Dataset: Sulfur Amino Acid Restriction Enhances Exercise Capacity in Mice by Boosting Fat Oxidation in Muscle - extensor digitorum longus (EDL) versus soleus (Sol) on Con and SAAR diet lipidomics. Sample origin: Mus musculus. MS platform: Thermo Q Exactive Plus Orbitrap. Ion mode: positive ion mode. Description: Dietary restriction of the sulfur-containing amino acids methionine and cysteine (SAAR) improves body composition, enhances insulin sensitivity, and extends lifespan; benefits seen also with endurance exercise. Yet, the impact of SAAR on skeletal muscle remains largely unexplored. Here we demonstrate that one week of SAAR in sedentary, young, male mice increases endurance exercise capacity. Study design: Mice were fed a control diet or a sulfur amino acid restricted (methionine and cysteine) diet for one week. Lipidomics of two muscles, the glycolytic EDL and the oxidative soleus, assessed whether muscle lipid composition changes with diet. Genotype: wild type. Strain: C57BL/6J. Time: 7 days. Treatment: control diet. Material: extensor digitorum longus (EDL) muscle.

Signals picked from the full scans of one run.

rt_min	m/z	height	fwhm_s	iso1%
15.25	833.650	6.7e5	10	57
15.25	754.574	3.3e5	6	74
15.25	718.617	3.2e5	47	36
15.25	686.212	2.9e5	13	-
15.25	536.467	2.1e5	7	-
15.28	667.612	7.3e5	44	-
15.28	846.668	3.1e5	13	58
15.28	495.404	2.6e5	7	-
15.30	656.524	1.6e6	11	45
15.30	756.635	8.2e5	11	59
15.30	851.635	7.6e5	10	28
15.30	692.691	3.5e5	15	37
15.30	703.653	3.3e5	50	-
15.30	617.431	2.4e5	8	-
15.32	893.673	6.2e5	8	51
15.32	632.525	3.8e5	32	53
15.32	635.539	3.2e5	11	43
15.32	805.678	3.0e5	11	43
15.32	603.607	2.9e5	11	-
15.32	730.655	2.8e5	40	-
15.32	251.164	2.5e5	42	-
15.32	849.647	2.4e5	10	-
15.32	559.425	2.3e5	10	-
15.32	625.587	2.1e5	35	-
15.32	604.611	2.0e5	8	-
15.35	831.694	1.3e6	10	46
15.35	466.258	4.2e5	39	34
15.35	860.613	4.1e5	11	55
15.35	742.610	3.0e5	10	-
15.35	512.300	2.7e5	36	42
15.35	863.662	2.7e5	10	-
15.35	385.273	2.6e5	8	-
15.35	265.252	2.6e5	54	-
15.35	690.602	2.4e5	10	-
15.35	510.524	2.2e5	28	-
15.35	614.483	2.2e5	47	-
15.35	814.514	2.2e5	10	-
15.35	570.457	2.1e5	15	-
15.35	570.509	2.1e5	15	-
15.35	311.258	2.1e5	8	-
15.35	600.461	2.0e5	6	-
15.35	358.310	1.9e5	7	-
15.37	622.649	1.4e6	10	44
15.37	646.576	1.1e6	10	41
15.37	822.636	1.0e6	8	47
15.37	478.316	8.9e5	40	-
15.37	436.269	5.8e5	43	-
15.37	620.561	5.6e5	10	40
15.37	405.372	5.0e5	11	26
15.37	592.529	3.5e5	11	-
15.37	576.535	3.2e5	8	-
15.37	447.383	2.9e5	10	-
15.37	613.480	2.8e5	18	-
15.37	569.453	2.6e5	7	-
15.37	720.511	2.1e5	8	-
15.37	804.551	2.0e5	35	-
15.37	704.726	1.8e5	7	-
15.39	358.201	1.6e6	42	21
15.39	936.749	1.1e6	13	65
15.39	730.540	1.0e6	7	48
15.39	418.258	9.6e5	42	32
15.39	647.422	8.4e5	10	54
15.39	826.631	6.1e5	8	61
15.39	605.623	5.5e5	10	43
15.39	634.576	4.6e5	10	42
15.39	824.660	4.0e5	11	52
15.39	734.526	4.0e5	10	61
15.39	667.661	3.2e5	40	-
15.39	613.271	2.3e5	53	-
15.39	573.487	2.2e5	11	-
15.39	688.339	2.2e5	6	-
15.39	692.728	2.1e5	8	-
15.42	717.613	7.8e5	43	-
15.42	621.629	5.2e5	13	42
15.42	708.576	4.8e5	19	-
15.42	569.396	2.6e5	8	-
15.42	725.396	2.3e5	40	-
15.42	783.774	2.2e5	21	-
15.42	820.522	2.2e5	15	61
15.42	360.323	2.2e5	33	-
15.42	526.316	2.1e5	46	-
15.42	748.543	2.1e5	7	-
15.42	525.466	2.0e5	11	-
15.44	802.574	1.3e6	10	59
15.44	818.733	1.0e6	31	53
15.44	458.362	9.2e5	10	37
15.44	490.389	8.3e5	33	38
15.44	797.687	6.8e5	31	54
15.44	769.759	4.0e5	28	-
15.44	529.462	3.9e5	11	-
15.44	258.279	3.6e5	35	-
15.44	760.693	3.5e5	31	-
15.44	688.633	3.2e5	42	-
15.44	860.744	2.6e5	13	48
15.44	791.706	2.5e5	17	-
15.44	679.449	2.5e5	10	-
15.44	594.618	2.5e5	13	-
15.44	753.428	1.9e5	25	116
15.46	759.672	1.6e6	15	52
15.46	478.389	7.8e5	18	-
15.46	743.677	6.2e5	36	45
15.46	783.671	6.2e5	17	-
15.46	740.265	4.3e5	8	48
15.46	706.539	3.8e5	11	57
15.46	618.512	3.4e5	18	-
15.46	658.292	3.2e5	8	-
15.46	697.644	3.1e5	15	-
15.46	712.234	2.4e5	6	-
15.46	781.693	2.2e5	29	-
15.46	493.498	2.1e5	39	-
15.48	264.268	1.5e6	13	19
15.48	523.472	1.4e6	13	40
15.48	565.437	1.4e6	10	43
15.48	313.273	1.2e6	13	20
15.48	285.242	8.7e5	11	-
15.48	624.604	5.7e5	10	40
15.48	714.556	4.8e5	10	57
15.48	699.603	4.3e5	39	-
15.48	541.483	3.5e5	11	35
15.48	700.541	3.2e5	7	-
15.48	662.619	3.0e5	7	-
15.48	496.508	2.5e5	19	-
15.48	711.659	2.4e5	10	55
15.48	648.604	2.3e5	7	-
15.48	652.541	1.8e5	7	-
15.51	962.765	1.2e6	15	65
15.51	716.558	9.5e5	11	43
15.51	746.605	9.4e5	10	45
15.51	530.530	6.1e5	11	40
15.51	667.671	5.4e5	8	51
15.51	640.587	5.3e5	11	-
15.51	655.635	4.3e5	10	42
15.51	738.585	4.0e5	11	48
15.51	592.547	2.4e5	10	-
15.51	611.608	2.4e5	8	-
15.51	586.540	2.3e5	10	-
15.51	687.495	2.2e5	7	52
15.51	563.228	2.2e5	8	-
15.51	691.651	2.2e5	7	-
15.51	486.394	2.1e5	6	-
15.53	759.716	1.2e6	25	24
15.53	730.681	1.1e6	33	49
15.53	464.373	7.0e5	21	34
15.53	479.482	6.0e5	14	29
15.53	790.702	4.7e5	32	-
15.53	874.310	4.6e5	10	31
15.53	734.614	3.9e5	8	47
15.53	782.771	3.4e5	21	-
15.53	967.721	3.3e5	15	57
15.53	756.697	3.2e5	32	57
15.53	479.392	2.6e5	18	-
15.53	764.761	2.1e5	17	-
15.53	761.696	2.1e5	31	-
15.53	463.378	2.1e5	6	-
15.55	641.598	1.3e6	8	54
15.55	658.624	1.3e6	10	54
15.55	728.702	1.2e6	7	48
15.55	786.745	1.1e6	21	58
15.55	768.755	7.2e5	32	-
15.55	714.686	6.7e5	7	54
15.55	754.739	5.4e5	31	-
15.55	744.698	5.4e5	22	56
15.55	780.755	5.3e5	14	56
15.55	740.703	5.2e5	8	56
15.55	742.719	4.7e5	7	46
15.55	774.734	4.5e5	18	-
15.55	697.365	4.4e5	38	-
15.55	752.760	4.1e5	31	-
15.55	784.676	3.8e5	24	-
15.55	432.347	3.1e5	8	-
15.55	846.729	2.8e5	14	54
15.55	492.404	2.4e5	14	-
15.55	739.703	2.3e5	17	-
15.55	604.496	2.2e5	26	-
15.55	283.263	2.1e5	42	-
15.55	816.718	2.1e5	32	-
15.58	658.541	6.5e5	11	39
15.58	822.538	3.8e5	8	-
15.58	830.647	3.6e5	6	-
15.58	642.306	3.1e5	47	-
15.58	596.524	2.5e5	10	-
15.58	501.322	2.1e5	7	-
15.58	337.273	1.9e5	21	-
15.60	748.621	1.7e6	10	37
15.60	808.665	1.3e6	8	41
15.60	376.211	7.6e5	40	-
15.60	818.567	6.4e5	13	42
15.60	732.556	4.6e5	6	55
15.60	484.269	3.4e5	39	-
15.60	836.543	3.0e5	8	-
15.60	804.584	2.7e5	15	-
15.60	536.467	2.7e5	7	-
15.60	399.177	1.9e5	8	-
15.62	772.584	1.8e6	11	52
15.62	532.439	1.0e6	10	38
15.62	515.412	5.8e5	10	-
15.62	842.566	5.7e5	13	-
15.62	772.621	5.1e5	11	36
15.62	666.599	4.3e5	50	-
15.62	589.479	3.9e5	10	-
